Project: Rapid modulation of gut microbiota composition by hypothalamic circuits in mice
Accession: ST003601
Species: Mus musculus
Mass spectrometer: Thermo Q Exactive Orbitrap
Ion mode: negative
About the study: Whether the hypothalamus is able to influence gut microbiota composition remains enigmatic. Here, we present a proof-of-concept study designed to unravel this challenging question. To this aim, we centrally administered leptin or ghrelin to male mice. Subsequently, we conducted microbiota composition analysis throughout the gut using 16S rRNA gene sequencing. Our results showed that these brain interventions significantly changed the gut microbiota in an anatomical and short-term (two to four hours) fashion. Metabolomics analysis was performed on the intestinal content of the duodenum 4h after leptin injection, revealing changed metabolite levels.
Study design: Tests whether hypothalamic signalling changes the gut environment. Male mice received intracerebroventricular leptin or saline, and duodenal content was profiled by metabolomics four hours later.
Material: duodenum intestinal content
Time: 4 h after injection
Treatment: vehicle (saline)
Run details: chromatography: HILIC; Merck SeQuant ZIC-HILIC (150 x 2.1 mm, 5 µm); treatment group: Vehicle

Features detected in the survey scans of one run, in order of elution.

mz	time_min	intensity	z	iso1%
110.9771	4.93	6.1e4	-	-
403.1838	4.93	6.0e4	-	-
325.1843	4.93	5.2e4	-	-
221.0016	4.93	5.2e4	-	-
320.9601	4.93	5.2e4	-	-
330.1308	4.93	5.1e4	-	-
318.9630	4.93	4.9e4	-	-
162.8952	4.93	4.8e4	-	-
116.9299	4.93	4.8e4	-	-
189.0049	4.93	4.5e4	-	-
143.0362	4.93	4.5e4	-	-
88.9887	4.93	4.2e4	-	-
177.0416	4.93	3.8e4	-	-
352.1439	4.93	3.3e4	-	-
375.1316	4.99	2.6e5	-	-
225.0078	4.99	2.5e5	-	-
245.9841	4.99	2.1e5	-	-
255.0886	4.99	1.5e5	-	-
327.0755	4.99	1.5e5	-	-
249.0614	4.99	1.4e5	-	-
91.9910	4.99	1.3e5	-	-
162.9835	4.99	1.2e5	-	-
236.0053	4.99	1.2e5	-	-
178.9782	4.99	1.2e5	-	-
140.0365	4.99	9.4e4	-	-
337.1508	4.99	7.9e4	-	-
165.0315	4.99	7.2e4	-	-
297.0464	4.99	6.2e4	-	-
114.0209	4.99	5.4e4	-	-
433.2724	4.99	5.3e4	-	-
90.9928	4.99	4.9e4	-	-
152.9876	4.99	4.6e4	-	-
221.0306	4.99	3.8e4	-	-
327.2335	4.99	3.3e4	-	-
158.0106	4.99	3.2e4	-	-
756.3421	5.04	5.0e5	1	36
61.9864	5.04	1.3e5	-	-
742.3600	5.04	1.3e5	-	-
110.0261	5.04	8.0e4	-	-
806.3919	5.04	6.0e4	-	-
